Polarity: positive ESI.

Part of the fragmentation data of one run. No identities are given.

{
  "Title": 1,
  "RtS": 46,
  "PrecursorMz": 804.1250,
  "peakList": [[123.0395,66],[144.0464,56],[181.0782,135],[183.0994,999],[184.1033,67],[288.0687,64],[403.0685,54],[520.8855,86],[644.0141,112],[666.0408,82]]
}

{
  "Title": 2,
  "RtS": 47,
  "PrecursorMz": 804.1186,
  "peakList": [[181.0799,206],[183.0989,999],[185.0448,53],[234.8920,59],[383.0891,73],[410.6673,53],[467.0913,59],[622.5743,50],[643.9668,78],[644.0273,105]]
}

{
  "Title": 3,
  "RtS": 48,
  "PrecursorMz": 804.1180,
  "peakList": [[181.0780,153],[183.0990,999],[184.1011,43],[383.0579,59],[404.8085,45],[420.1881,82],[430.0213,42],[595.0802,45],[644.0126,186],[681.6342,82]]
}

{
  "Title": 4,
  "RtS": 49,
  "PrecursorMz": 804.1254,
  "peakList": [[181.0857,334],[183.1000,999],[184.1005,244],[295.1451,78],[329.9517,110],[598.5386,96],[622.0485,163],[644.0106,125],[678.0399,96],[744.2806,87]]
}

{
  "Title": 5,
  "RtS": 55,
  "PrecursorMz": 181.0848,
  "peakList": [[123.0404,199],[125.0765,37],[131.9735,51],[141.9436,52],[156.0815,42],[157.0706,40],[159.9693,88],[171.0607,52],[171.0908,42],[181.0835,999]]
}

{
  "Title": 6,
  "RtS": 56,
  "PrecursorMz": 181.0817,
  "peakList": [[123.0421,162],[124.0442,19],[139.9555,28],[140.9641,21],[141.0527,37],[141.9513,23],[160.9706,22],[165.0850,20],[171.0020,27],[181.0830,999]]
}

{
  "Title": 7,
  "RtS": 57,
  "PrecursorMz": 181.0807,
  "peakList": [[84.9591,66],[86.0950,42],[88.9253,66],[118.0398,40],[123.0414,115],[139.9548,49],[160.0694,55],[167.0097,71],[179.0496,49],[181.0842,999]]
}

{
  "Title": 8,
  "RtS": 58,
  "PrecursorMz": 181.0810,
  "peakList": [[111.9642,46],[116.0299,75],[121.0670,46],[125.9716,54],[126.9995,56],[139.0143,67],[146.0368,70],[158.0124,50],[174.0659,60],[181.0845,999]]
}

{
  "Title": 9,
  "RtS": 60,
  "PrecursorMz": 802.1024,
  "peakList": [[181.0840,999],[182.0928,225],[183.1002,709],[340.0953,88],[421.7115,111],[549.0070,107],[556.8829,104],[591.9756,101],[622.0250,124],[644.0217,176]]
}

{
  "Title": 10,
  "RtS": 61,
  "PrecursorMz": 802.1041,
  "peakList": [[181.0842,999],[182.0861,264],[183.0995,440],[195.0638,88],[376.9157,95],[422.1323,95],[608.5117,112],[622.9631,115],[643.9994,183],[705.1149,88]]
}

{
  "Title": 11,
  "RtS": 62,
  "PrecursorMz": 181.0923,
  "peakList": [[102.9706,396],[106.9898,437],[113.9603,416],[125.0585,354],[147.0468,645],[159.9589,479],[177.9808,999],[179.0655,437]]
}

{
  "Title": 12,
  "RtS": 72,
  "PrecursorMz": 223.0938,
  "peakList": [[121.0573,105],[134.0252,113],[149.0838,94],[177.9801,73],[178.9550,87],[216.9562,98],[223.0955,999]]
}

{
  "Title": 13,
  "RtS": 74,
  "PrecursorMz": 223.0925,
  "peakList": [[146.0186,74],[149.0264,71],[159.9498,59],[175.9719,55],[179.9945,89],[195.0733,74],[195.1206,49],[205.0850,108],[223.0956,999]]
}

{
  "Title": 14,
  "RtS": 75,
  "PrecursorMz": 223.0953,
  "peakList": [[91.0517,49],[105.0684,37],[148.0752,59],[153.0921,51],[165.1682,49],[171.0176,49],[204.1441,39],[207.1192,93],[223.0935,999]]
}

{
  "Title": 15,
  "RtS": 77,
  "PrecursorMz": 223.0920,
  "peakList": [[100.9863,26],[121.1026,31],[127.9978,36],[158.0661,32],[163.0337,43],[169.9188,45],[173.1259,43],[188.9743,42],[205.1292,40],[223.0935,999]]
}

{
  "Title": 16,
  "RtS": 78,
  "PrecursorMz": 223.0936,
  "peakList": [[97.9620,47],[131.0022,75],[152.9510,35],[154.9308,43],[159.9666,42],[160.0741,47],[162.0025,45],[194.8720,35],[206.0872,52],[223.0954,999]]
}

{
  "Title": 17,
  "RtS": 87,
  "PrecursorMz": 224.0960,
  "peakList": [[79.0470,605],[137.0921,447],[149.1355,657],[161.0042,999],[164.0017,710],[165.0065,447],[202.9611,421],[205.0835,447],[211.0769,710]]
}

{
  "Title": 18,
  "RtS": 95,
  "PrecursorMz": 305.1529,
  "peakList": [[127.0781,91],[137.0476,166],[200.9932,109],[237.0619,64],[240.0717,88],[249.0979,67],[258.0866,91],[277.0576,73],[287.9771,91],[305.1567,999]]
}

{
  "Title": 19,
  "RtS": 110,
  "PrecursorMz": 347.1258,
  "peakList": [[110.0327,66],[125.0530,95],[153.0554,194],[154.0676,223],[185.0816,999],[186.0841,82],[187.0818,65],[251.0727,56],[259.0474,58],[270.0612,51]]
}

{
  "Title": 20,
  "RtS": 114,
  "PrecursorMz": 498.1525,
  "peakList": [[98.9757,307],[115.0434,373],[185.0804,758],[186.0847,999],[215.0539,329],[219.0591,329],[227.0331,351],[317.0654,472],[452.0116,318],[496.1218,417]]
}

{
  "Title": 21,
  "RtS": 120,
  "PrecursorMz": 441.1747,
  "peakList": [[84.0409,59],[177.0399,72],[251.1256,67],[259.0605,64],[277.1533,67],[279.1189,110],[281.1176,118],[305.1117,69],[311.1070,90],[441.1786,999]]
}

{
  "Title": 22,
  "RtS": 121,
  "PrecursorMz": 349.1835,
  "peakList": [[85.0330,20],[123.0476,23],[153.0563,82],[183.0051,18],[185.0803,205],[186.0887,88],[201.2058,17],[209.1554,18],[268.0636,32],[349.1858,999]]
}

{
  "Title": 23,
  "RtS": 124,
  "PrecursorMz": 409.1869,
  "peakList": [[167.0197,692],[199.0639,666],[209.0817,999],[234.0713,717],[251.1167,871],[254.9295,717],[313.0766,922],[346.2812,845],[365.1526,743],[407.2206,769]]
}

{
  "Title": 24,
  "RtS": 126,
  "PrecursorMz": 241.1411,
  "peakList": [[84.0800,66],[115.0738,53],[156.0185,60],[167.0466,91],[168.1130,110],[183.0994,85],[217.0044,63],[239.1220,66],[241.1429,999]]
}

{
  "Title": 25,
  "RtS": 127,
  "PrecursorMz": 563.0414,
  "peakList": [[195.9873,77],[218.0784,69],[293.0165,999],[294.0185,259],[311.0272,122],[401.0144,93],[420.0274,84],[431.7058,84],[448.4905,72],[477.7173,86]]
}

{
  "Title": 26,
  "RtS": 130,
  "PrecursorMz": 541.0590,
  "peakList": [[156.0110,403],[225.1068,45],[270.1362,50],[271.0317,999],[272.0331,110],[273.0265,86],[279.1182,93],[283.1579,91],[298.1502,49],[454.4815,45]]
}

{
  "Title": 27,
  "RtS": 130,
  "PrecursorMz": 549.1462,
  "peakList": [[223.1343,55],[273.9460,73],[279.1213,999],[280.1232,181],[281.1010,73],[281.1322,151],[283.1516,181],[293.0180,101],[306.1189,56],[511.0847,88]]
}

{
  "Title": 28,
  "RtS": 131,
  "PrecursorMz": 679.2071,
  "peakList": [[138.0226,72],[271.0306,72],[409.1826,999],[410.1911,200],[411.2110,77],[438.0116,64],[499.9695,67],[561.0738,85],[579.0989,105],[677.3002,100]]
}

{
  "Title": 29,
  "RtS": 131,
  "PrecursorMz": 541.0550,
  "peakList": [[156.0121,660],[216.0245,42],[269.1389,114],[271.0323,999],[271.1156,45],[272.0341,122],[273.0262,95],[283.1595,87],[407.6810,53],[539.1744,68]]
}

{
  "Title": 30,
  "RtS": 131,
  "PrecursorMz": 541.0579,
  "peakList": [[108.0507,47],[156.0136,220],[271.0331,999],[272.0390,86],[281.1295,46],[282.1382,50],[283.1519,137],[315.0552,46],[521.4012,47],[539.1897,119]]
}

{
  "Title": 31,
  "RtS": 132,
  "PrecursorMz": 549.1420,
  "peakList": [[183.1052,58],[279.1215,999],[280.1244,235],[281.1425,62],[283.1519,169],[291.1174,52],[293.0170,137],[397.0391,46],[503.2680,62],[511.0718,55]]
}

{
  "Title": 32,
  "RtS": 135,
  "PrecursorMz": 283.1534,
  "peakList": [[93.0689,716],[99.0847,630],[109.0397,695],[152.0750,869],[215.0391,738],[227.0610,999],[251.0523,695],[265.1260,890],[268.0731,738],[281.1357,651]]
}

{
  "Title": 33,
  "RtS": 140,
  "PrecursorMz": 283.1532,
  "peakList": [[133.0895,102],[167.0929,112],[183.0946,85],[187.0407,92],[205.1268,85],[218.1256,85],[229.0295,102],[251.0824,313],[281.1336,231],[283.1495,999]]
}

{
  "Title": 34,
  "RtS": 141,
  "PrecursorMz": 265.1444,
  "peakList": [[128.0327,108],[175.0758,161],[177.1308,143],[181.0592,122],[187.0751,116],[193.0894,132],[219.1338,143],[235.0636,122],[247.1353,124],[265.1446,999]]
}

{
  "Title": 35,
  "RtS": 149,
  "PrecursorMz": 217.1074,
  "peakList": [[85.1017,66],[89.0573,134],[127.0805,68],[129.0682,76],[155.0691,250],[160.0959,68],[173.0810,633],[193.0062,86],[201.0762,91],[217.1100,999]]
}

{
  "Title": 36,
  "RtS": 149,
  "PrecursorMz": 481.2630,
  "peakList": [[189.0934,29],[213.1239,27],[239.0903,64],[265.1379,55],[267.1552,113],[268.1629,42],[354.0218,29],[385.1063,27],[479.2310,31],[481.2614,999]]
}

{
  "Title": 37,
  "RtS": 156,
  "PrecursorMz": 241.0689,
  "peakList": [[97.1016,90],[127.0741,80],[130.9422,111],[161.1014,121],[181.0480,149],[194.1182,114],[202.0887,90],[213.0336,97],[239.1368,76],[241.0694,999]]
}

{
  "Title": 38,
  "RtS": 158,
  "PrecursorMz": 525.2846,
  "peakList": [[192.8611,63],[206.1012,46],[265.1386,48],[391.0811,48],[400.9801,41],[407.0602,43],[414.0708,47],[455.0434,46],[523.2092,50],[525.2886,999]]
}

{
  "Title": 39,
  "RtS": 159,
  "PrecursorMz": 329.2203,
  "peakList": [[151.0329,78],[152.1105,83],[155.1086,130],[175.1183,146],[182.0764,89],[217.0782,81],[260.1110,91],[283.0885,76],[327.2158,151],[329.2182,999]]
}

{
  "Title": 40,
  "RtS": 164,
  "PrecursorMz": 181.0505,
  "peakList": [[75.0417,66],[84.9577,81],[97.0651,101],[117.0632,69],[122.9784,69],[138.0300,75],[142.0249,95],[145.9693,69],[152.0676,101],[181.0514,999]]
}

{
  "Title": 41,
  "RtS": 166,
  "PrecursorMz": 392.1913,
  "peakList": [[137.0563,254],[162.0614,119],[167.0716,195],[193.0852,134],[260.1038,168],[260.1506,999],[261.1543,300],[290.1460,134],[361.1631,131],[392.1958,513]]
}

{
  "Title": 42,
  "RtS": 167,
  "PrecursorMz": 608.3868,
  "peakList": [[237.0045,463],[251.0843,405],[267.1617,550],[363.1594,492],[497.2492,405],[522.1981,405],[591.3422,854],[591.3764,666],[592.3936,405],[608.3784,999]]
}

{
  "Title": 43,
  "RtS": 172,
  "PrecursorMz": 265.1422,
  "peakList": [[107.0501,50],[163.1160,63],[176.0522,52],[189.0829,77],[202.1061,85],[205.0888,70],[209.1206,101],[234.0422,61],[236.0230,52],[265.1435,999]]
}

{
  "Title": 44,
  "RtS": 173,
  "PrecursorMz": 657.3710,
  "peakList": [[265.0852,85],[311.1684,90],[483.0794,93],[507.6134,99],[549.7007,87],[560.2963,99],[616.0408,102],[618.2443,96],[619.1848,127],[657.3723,999]]
}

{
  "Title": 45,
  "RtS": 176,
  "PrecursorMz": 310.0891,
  "peakList": [[155.0843,299],[167.0830,376],[202.0467,307],[211.1293,393],[215.0789,273],[251.0763,478],[273.1820,307],[288.0593,282],[308.1577,461],[310.0903,999]]
}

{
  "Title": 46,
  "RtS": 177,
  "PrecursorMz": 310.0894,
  "peakList": [[112.0906,780],[151.0640,979],[161.0602,899],[184.0465,739],[193.1287,699],[221.0373,699],[265.1355,679],[294.0688,719],[295.0795,699],[308.1577,999]]
}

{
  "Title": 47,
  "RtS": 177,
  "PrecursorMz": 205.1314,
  "peakList": [[145.0676,200],[146.0666,104],[173.0768,73],[175.0188,81],[178.1200,125],[179.1246,86],[184.9988,60],[189.1158,60],[190.0554,70],[205.1325,999]]
}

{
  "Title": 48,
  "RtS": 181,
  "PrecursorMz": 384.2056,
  "peakList": [[124.9974,96],[128.0696,93],[267.1334,91],[292.1406,88],[316.0615,96],[321.1512,83],[324.1857,77],[347.1983,96],[365.0969,80],[384.2064,999]]
}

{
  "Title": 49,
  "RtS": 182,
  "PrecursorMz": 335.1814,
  "peakList": [[231.0714,999],[249.1132,660],[275.1260,566],[276.1330,773],[277.0856,641],[286.0452,603],[291.0753,810],[304.1354,641],[318.9872,603],[333.1850,999]]
}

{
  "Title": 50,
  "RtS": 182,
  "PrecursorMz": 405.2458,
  "peakList": [[167.0696,77],[180.0764,84],[199.0606,84],[209.0752,84],[236.1333,81],[284.1311,91],[288.0363,108],[291.0988,81],[359.1424,84],[405.2466,999]]
}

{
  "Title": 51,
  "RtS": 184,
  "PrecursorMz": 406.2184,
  "peakList": [[83.0501,122],[139.0729,91],[179.1808,94],[193.0699,88],[209.1210,91],[242.1457,91],[372.0893,110],[391.2468,107],[403.7116,116],[406.2220,999]]
}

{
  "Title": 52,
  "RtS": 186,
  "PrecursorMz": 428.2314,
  "peakList": [[89.0572,157],[188.1048,95],[230.9792,90],[236.1452,104],[265.1554,134],[333.1421,92],[411.2572,95],[425.7224,266],[426.1656,92],[428.2296,999]]
}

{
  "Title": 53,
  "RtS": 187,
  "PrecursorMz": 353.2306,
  "peakList": [[144.0692,215],[156.0059,215],[181.0492,561],[240.0531,277],[270.9193,223],[309.1693,269],[335.2230,323],[335.2850,215],[337.0818,254],[351.1794,999]]
}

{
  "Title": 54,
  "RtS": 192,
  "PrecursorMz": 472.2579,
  "peakList": [[87.0466,109],[154.9986,106],[234.1195,112],[237.0268,109],[245.1193,106],[461.2604,109],[469.2265,243],[469.2731,163],[470.2764,122],[472.2540,999]]
}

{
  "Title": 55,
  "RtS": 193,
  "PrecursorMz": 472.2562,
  "peakList": [[85.0234,98],[103.0353,95],[201.0863,128],[210.1173,105],[254.1317,95],[296.1608,115],[395.1561,108],[469.2515,294],[470.2769,149],[472.2560,999]]
}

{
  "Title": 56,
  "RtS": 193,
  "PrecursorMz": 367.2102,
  "peakList": [[151.0176,68],[178.1237,61],[194.9226,61],[227.1083,68],[251.1229,246],[309.1706,184],[330.1761,72],[349.1947,84],[365.1949,319],[367.2061,999]]
}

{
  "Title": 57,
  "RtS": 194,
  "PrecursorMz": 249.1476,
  "peakList": [[133.0326,77],[165.0062,62],[169.0150,83],[174.9960,71],[181.0732,65],[186.9509,80],[191.0303,107],[231.1006,68],[247.0466,95],[249.1463,999]]
}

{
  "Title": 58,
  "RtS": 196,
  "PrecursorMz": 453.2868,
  "peakList": [[118.0672,203],[203.0701,203],[252.9494,196],[269.1375,196],[295.0825,250],[320.0150,256],[391.1768,216],[406.0351,216],[451.2375,999],[451.2627,898]]
}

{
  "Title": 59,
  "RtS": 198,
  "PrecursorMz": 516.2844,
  "peakList": [[89.0608,82],[166.0940,94],[283.1062,82],[352.0624,70],[359.0867,75],[479.9945,94],[512.2723,77],[513.2709,176],[513.7732,113],[516.2791,999]]
}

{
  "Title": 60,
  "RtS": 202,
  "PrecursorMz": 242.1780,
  "peakList": [[85.0594,635],[99.0448,999],[139.0764,472],[141.9557,526],[151.1128,690],[167.0739,762],[181.0512,581],[184.9897,454],[185.0865,581],[205.0980,454]]
}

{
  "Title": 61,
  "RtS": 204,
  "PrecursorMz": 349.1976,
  "peakList": [[157.9772,88],[161.0110,69],[215.0558,69],[229.9258,74],[235.0946,101],[243.1851,69],[248.0815,74],[328.9984,76],[347.1796,201],[349.1989,999]]
}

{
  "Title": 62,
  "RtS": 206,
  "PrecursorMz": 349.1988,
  "peakList": [[99.1172,75],[135.0666,81],[161.1175,85],[226.0829,104],[239.0634,101],[264.1335,117],[291.1029,101],[313.9351,88],[347.1810,140],[349.2013,999]]
}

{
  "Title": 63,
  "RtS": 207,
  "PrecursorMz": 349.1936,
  "peakList": [[91.0542,69],[136.0746,69],[173.0572,83],[175.1492,63],[177.0836,67],[257.1297,65],[311.1797,71],[347.1717,91],[347.2600,125],[349.1982,999]]
}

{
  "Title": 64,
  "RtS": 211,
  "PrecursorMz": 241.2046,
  "peakList": [[88.0203,142],[93.0282,93],[123.1104,104],[152.0593,84],[155.1032,96],[173.0670,90],[192.0548,93],[193.0988,81],[228.1141,84],[241.2051,999]]
}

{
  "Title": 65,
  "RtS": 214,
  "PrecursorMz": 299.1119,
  "peakList": [[111.0657,89],[114.0643,66],[195.1247,68],[203.0957,148],[213.0450,75],[222.1188,70],[248.1005,63],[297.1414,94],[297.1899,87],[299.1109,999]]
}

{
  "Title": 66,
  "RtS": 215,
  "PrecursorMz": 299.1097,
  "peakList": [[152.0241,101],[193.0894,104],[201.1331,84],[211.0631,131],[225.0692,87],[234.1157,90],[256.9948,81],[273.9631,84],[276.0211,112],[299.1122,999]]
}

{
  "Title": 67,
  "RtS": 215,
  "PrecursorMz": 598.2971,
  "peakList": [[148.1232,99],[166.0877,85],[184.0743,999],[186.1301,88],[318.9924,91],[385.1028,102],[439.0167,102],[481.2747,144],[596.3587,142],[598.3007,579]]
}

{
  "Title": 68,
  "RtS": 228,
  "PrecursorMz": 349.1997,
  "peakList": [[147.0758,147],[175.0705,138],[191.1020,112],[193.1397,125],[234.1205,163],[319.1826,112],[339.0033,106],[347.1530,122],[347.1822,173],[349.1999,999]]
}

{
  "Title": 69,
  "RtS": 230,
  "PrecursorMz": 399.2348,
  "peakList": [[79.0536,98],[133.0638,98],[175.1159,113],[298.1605,104],[345.9890,107],[351.0291,101],[377.0044,170],[379.2477,142],[397.2292,208],[399.2377,999]]
}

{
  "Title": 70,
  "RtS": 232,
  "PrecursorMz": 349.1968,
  "peakList": [[136.0692,112],[162.8007,78],[168.9252,75],[195.0265,75],[293.1710,109],[293.2058,118],[315.1477,101],[331.1640,78],[347.1834,112],[349.2018,999]]
}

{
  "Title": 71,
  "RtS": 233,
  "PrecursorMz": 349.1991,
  "peakList": [[95.0484,92],[135.1193,112],[150.0499,85],[175.1009,105],[207.1319,105],[247.0555,88],[292.1508,112],[329.7411,112],[347.2101,187],[349.2001,999]]
}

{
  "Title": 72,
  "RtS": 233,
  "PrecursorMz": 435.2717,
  "peakList": [[125.0951,74],[141.0893,76],[209.1155,76],[227.0969,76],[319.1436,108],[378.1612,79],[419.2784,72],[433.1923,92],[433.2718,177],[435.2682,999]]
}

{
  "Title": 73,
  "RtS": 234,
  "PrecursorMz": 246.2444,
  "peakList": [[133.0464,80],[164.1502,74],[172.0769,98],[185.0823,86],[189.0394,64],[224.2863,95],[227.1823,67],[228.1778,67],[237.0939,89],[246.2418,999]]
}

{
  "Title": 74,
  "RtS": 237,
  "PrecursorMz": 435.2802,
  "peakList": [[145.0666,389],[152.1377,361],[193.1186,402],[251.1195,528],[252.1280,389],[287.0900,375],[377.1707,416],[378.6697,389],[433.2174,513],[433.2582,999]]
}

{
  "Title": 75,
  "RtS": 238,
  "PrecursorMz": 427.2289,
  "peakList": [[99.0793,71],[125.1010,63],[184.0733,65],[197.0610,57],[211.0949,126],[267.1337,57],[369.0978,59],[375.2198,59],[425.2477,105],[427.2295,999]]
}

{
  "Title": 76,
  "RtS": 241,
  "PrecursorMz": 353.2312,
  "peakList": [[133.1067,111],[135.1209,95],[158.9260,95],[189.0563,107],[231.1493,104],[239.1661,101],[321.1428,130],[351.1782,104],[351.2152,149],[353.2288,999]]
}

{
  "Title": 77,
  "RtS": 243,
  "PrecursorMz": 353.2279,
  "peakList": [[141.0920,114],[168.9703,107],[197.0728,97],[258.0657,111],[266.9877,104],[285.1379,104],[315.1007,97],[342.6677,104],[351.2108,346],[353.2325,999]]
}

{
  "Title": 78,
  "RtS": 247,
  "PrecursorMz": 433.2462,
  "peakList": [[125.0954,288],[227.1302,999],[228.1318,134],[245.1363,835],[246.1471,141],[397.2162,221],[398.2198,205],[415.2286,539],[431.2537,124],[431.2740,137]]
}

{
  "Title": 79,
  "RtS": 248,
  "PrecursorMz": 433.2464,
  "peakList": [[97.1024,134],[125.0970,227],[171.1003,179],[189.1087,253],[227.1304,550],[228.1272,215],[245.1392,999],[246.1452,320],[397.2236,289],[415.2378,566]]
}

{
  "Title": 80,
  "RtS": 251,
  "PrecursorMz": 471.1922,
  "peakList": [[179.1111,100],[210.1748,97],[214.1273,100],[227.0596,215],[245.0706,126],[263.0726,100],[301.0946,269],[319.1073,180],[405.0441,103],[471.1885,999]]
}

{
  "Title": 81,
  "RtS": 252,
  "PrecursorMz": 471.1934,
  "peakList": [[161.0835,500],[227.0821,513],[227.1243,597],[245.0649,555],[245.0807,624],[263.0802,999],[283.0290,513],[301.1130,638],[311.1281,597],[319.1024,638]]
}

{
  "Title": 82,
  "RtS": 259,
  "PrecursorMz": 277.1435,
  "peakList": [[99.9876,92],[133.0558,95],[156.0453,126],[159.0182,92],[166.9702,112],[201.0488,198],[214.0986,84],[263.1754,103],[275.1989,106],[277.1402,999]]
}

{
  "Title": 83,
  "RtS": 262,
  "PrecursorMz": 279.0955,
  "peakList": [[96.0016,20],[121.0659,20],[201.0460,175],[207.0557,20],[219.0564,192],[220.0532,26],[224.1620,20],[243.9785,24],[277.1764,21],[279.0933,999]]
}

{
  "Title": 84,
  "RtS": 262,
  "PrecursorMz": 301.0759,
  "peakList": [[125.0003,73],[181.0067,111],[191.0667,97],[193.0722,90],[200.9662,76],[213.1100,90],[271.0770,94],[272.1026,90],[299.1829,153],[301.0768,999]]
}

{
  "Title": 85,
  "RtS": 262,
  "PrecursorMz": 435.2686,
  "peakList": [[101.0558,136],[124.0440,115],[225.0939,99],[256.0908,96],[263.1272,93],[307.1985,102],[314.1248,96],[433.1147,102],[433.2519,518],[435.2695,999]]
}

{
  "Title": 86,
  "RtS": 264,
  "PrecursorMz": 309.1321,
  "peakList": [[107.0849,126],[129.0739,109],[151.0776,99],[196.0794,99],[202.9683,112],[243.1235,122],[250.1427,103],[262.1908,126],[307.1497,106],[309.1294,999]]
}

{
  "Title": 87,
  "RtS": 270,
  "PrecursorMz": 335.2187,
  "peakList": [[128.0621,90],[209.0269,80],[247.0585,103],[253.0712,87],[256.1264,90],[257.1418,93],[286.3376,138],[300.1708,125],[333.1903,212],[335.2228,999]]
}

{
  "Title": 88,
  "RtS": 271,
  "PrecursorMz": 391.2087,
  "peakList": [[125.0960,93],[171.0648,120],[232.0404,99],[233.9348,99],[249.0840,99],[293.9910,90],[306.1258,90],[341.1386,123],[344.0594,87],[391.2090,999]]
}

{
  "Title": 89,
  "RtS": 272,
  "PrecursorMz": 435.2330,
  "peakList": [[175.1492,70],[192.1190,74],[266.9408,70],[272.1310,72],[368.4445,74],[375.1993,68],[433.2219,138],[433.2574,120],[433.2978,84],[435.2326,999]]
}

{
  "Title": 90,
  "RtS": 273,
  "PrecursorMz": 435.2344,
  "peakList": [[137.0937,82],[240.2193,90],[249.1202,79],[262.1281,82],[265.0370,104],[272.0719,79],[363.1412,82],[416.0463,96],[433.2570,121],[435.2382,999]]
}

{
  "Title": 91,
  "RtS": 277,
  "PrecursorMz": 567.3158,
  "peakList": [[149.0201,128],[187.0906,149],[373.2169,111],[489.7633,114],[515.0371,156],[564.3536,274],[565.3004,146],[565.3441,219],[565.3751,448],[567.3138,999]]
}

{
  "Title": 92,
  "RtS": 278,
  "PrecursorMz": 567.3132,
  "peakList": [[123.0794,86],[308.7081,86],[319.1884,94],[381.1882,104],[478.9619,94],[564.3519,177],[565.1216,159],[565.3043,289],[565.3702,263],[567.3088,999]]
}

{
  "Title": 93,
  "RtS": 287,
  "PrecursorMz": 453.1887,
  "peakList": [[149.0274,108],[194.0357,139],[239.1472,111],[319.2273,128],[354.6792,132],[395.8146,111],[403.6986,111],[451.2604,208],[451.3235,128],[453.1917,999]]
}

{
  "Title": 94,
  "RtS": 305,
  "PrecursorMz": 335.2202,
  "peakList": [[84.0752,64],[87.0439,62],[131.0862,74],[179.1005,62],[187.0241,69],[293.0884,66],[294.2550,69],[333.0638,76],[333.2017,125],[335.2220,999]]
}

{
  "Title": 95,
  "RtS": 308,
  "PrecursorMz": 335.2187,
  "peakList": [[123.0860,81],[155.0148,78],[179.0981,103],[191.0274,68],[273.0312,106],[301.1698,115],[322.0381,75],[333.1984,221],[333.2220,215],[335.2157,999]]
}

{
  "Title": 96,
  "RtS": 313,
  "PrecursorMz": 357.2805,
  "peakList": [[109.1002,84],[145.0986,101],[149.1001,97],[149.1410,76],[195.1354,89],[201.1572,82],[265.1112,74],[347.0994,74],[355.2833,103],[357.2804,999]]
}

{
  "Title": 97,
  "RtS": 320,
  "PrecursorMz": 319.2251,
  "peakList": [[97.0991,117],[109.1085,134],[161.1384,101],[165.1214,144],[187.1161,114],[214.0582,101],[263.2381,101],[281.2476,107],[310.2293,141],[319.2243,999]]
}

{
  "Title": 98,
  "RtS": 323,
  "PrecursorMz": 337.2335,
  "peakList": [[99.0441,95],[100.9831,86],[124.1035,108],[130.9268,111],[138.0672,105],[255.2066,92],[258.8687,98],[290.0752,95],[327.1913,98],[337.2375,999]]
}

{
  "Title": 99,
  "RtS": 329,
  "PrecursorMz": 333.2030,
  "peakList": [[127.1138,133],[155.1764,84],[247.1855,82],[265.1076,92],[276.0696,87],[280.2328,156],[315.1950,220],[331.1851,186],[331.2170,143],[333.2059,999]]
}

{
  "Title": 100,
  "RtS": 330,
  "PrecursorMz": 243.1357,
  "peakList": [[124.0407,74],[142.0202,80],[172.0232,65],[173.0068,80],[198.9717,102],[243.1371,999]]
}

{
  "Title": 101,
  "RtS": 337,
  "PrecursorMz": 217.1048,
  "peakList": [[141.0260,110],[147.1128,68],[174.9841,73],[175.9437,79],[181.0960,76],[183.1832,104],[194.0106,76],[194.1093,138],[209.0812,70],[217.1046,999]]
}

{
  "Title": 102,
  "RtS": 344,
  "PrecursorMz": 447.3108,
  "peakList": [[185.0232,104],[392.6695,150],[401.1673,259],[401.2025,142],[419.1788,548],[420.1788,124],[437.1885,104],[442.2008,231],[445.3136,175],[447.3095,999]]
}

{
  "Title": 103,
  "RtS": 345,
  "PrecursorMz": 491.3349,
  "peakList": [[187.1076,76],[401.1666,317],[419.1806,717],[420.1840,210],[424.1766,82],[437.2054,105],[442.1879,152],[465.2089,80],[489.3279,177],[491.3383,999]]
}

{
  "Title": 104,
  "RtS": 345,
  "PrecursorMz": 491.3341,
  "peakList": [[401.1588,159],[402.1696,77],[403.1653,60],[419.1784,277],[437.1798,139],[438.1888,76],[442.1860,204],[443.1987,98],[489.3357,178],[491.3318,999]]
}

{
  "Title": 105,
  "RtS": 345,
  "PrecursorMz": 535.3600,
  "peakList": [[305.2402,82],[447.0439,74],[456.9864,85],[497.1438,92],[502.2788,92],[520.3314,82],[532.3743,77],[532.6431,77],[533.3672,225],[535.3586,999]]
}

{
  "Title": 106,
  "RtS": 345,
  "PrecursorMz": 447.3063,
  "peakList": [[183.0869,99],[258.7904,97],[258.9900,136],[279.1516,133],[383.1638,102],[419.1770,429],[437.1876,253],[442.1936,383],[445.3121,366],[447.3065,999]]
}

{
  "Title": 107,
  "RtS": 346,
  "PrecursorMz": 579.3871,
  "peakList": [[167.1103,42],[297.1520,32],[327.0872,32],[404.2662,39],[567.7006,38],[577.2366,35],[577.3200,50],[577.3571,137],[577.3927,175],[579.3858,999]]
}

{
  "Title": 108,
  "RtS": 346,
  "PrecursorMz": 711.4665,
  "peakList": [[275.1444,103],[401.2249,125],[413.2226,154],[531.4111,109],[590.1931,112],[672.4491,145],[708.4489,103],[709.4100,132],[709.4769,305],[711.4699,999]]
}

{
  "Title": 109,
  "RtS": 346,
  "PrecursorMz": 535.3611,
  "peakList": [[175.1337,48],[291.1512,47],[412.6631,61],[514.4640,51],[531.3045,48],[532.3459,48],[533.2414,50],[533.3190,85],[533.3655,173],[535.3632,999]]
}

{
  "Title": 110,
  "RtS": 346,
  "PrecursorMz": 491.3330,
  "peakList": [[383.1597,106],[401.1702,252],[419.1758,408],[420.1843,64],[424.1870,69],[437.1919,194],[442.1913,69],[488.3374,67],[489.3313,106],[491.3366,999]]
}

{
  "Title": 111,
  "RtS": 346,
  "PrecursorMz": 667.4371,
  "peakList": [[175.0804,76],[336.1936,61],[362.9826,61],[371.1603,124],[504.6964,61],[622.0461,61],[647.3557,68],[664.3303,72],[664.3918,74],[667.4420,999]]
}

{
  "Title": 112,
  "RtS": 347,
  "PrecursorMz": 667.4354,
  "peakList": [[209.1342,66],[317.1673,72],[462.7613,62],[543.1850,60],[629.4014,90],[646.3666,58],[656.6141,64],[665.3859,132],[665.4655,78],[667.4402,999]]
}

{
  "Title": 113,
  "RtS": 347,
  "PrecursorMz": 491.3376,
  "peakList": [[255.9795,100],[401.1628,301],[403.1789,106],[419.1789,556],[424.1729,167],[437.1844,149],[438.1941,157],[442.1968,232],[489.3508,190],[491.3357,999]]
}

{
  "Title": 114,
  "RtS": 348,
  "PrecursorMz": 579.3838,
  "peakList": [[123.0794,46],[231.1082,65],[298.1031,49],[383.1587,59],[517.2047,51],[518.1094,49],[534.9283,55],[576.3402,67],[577.3406,97],[579.3878,999]]
}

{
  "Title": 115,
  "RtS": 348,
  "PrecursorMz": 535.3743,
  "peakList": [[236.1958,539],[257.2510,579],[333.1474,679],[371.1717,899],[441.4485,659],[470.9991,559],[476.2416,599],[503.1102,539],[533.3057,599],[533.3531,999]]
}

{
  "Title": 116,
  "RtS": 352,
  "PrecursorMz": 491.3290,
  "peakList": [[284.1911,70],[310.0015,75],[376.2441,77],[401.1653,91],[408.3434,93],[419.1766,100],[437.2080,95],[485.2945,91],[489.3250,127],[491.3356,999]]
}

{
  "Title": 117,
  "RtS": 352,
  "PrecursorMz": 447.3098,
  "peakList": [[225.0696,82],[233.1470,69],[238.2271,64],[259.1099,66],[372.1580,69],[401.1587,84],[413.9660,82],[419.1753,204],[445.2909,316],[447.3064,999]]
}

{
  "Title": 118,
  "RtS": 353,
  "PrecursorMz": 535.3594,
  "peakList": [[190.1215,86],[247.1224,73],[260.1840,102],[295.2044,71],[329.1896,89],[349.2303,73],[382.6969,73],[521.3283,81],[533.3435,350],[535.3571,999]]
}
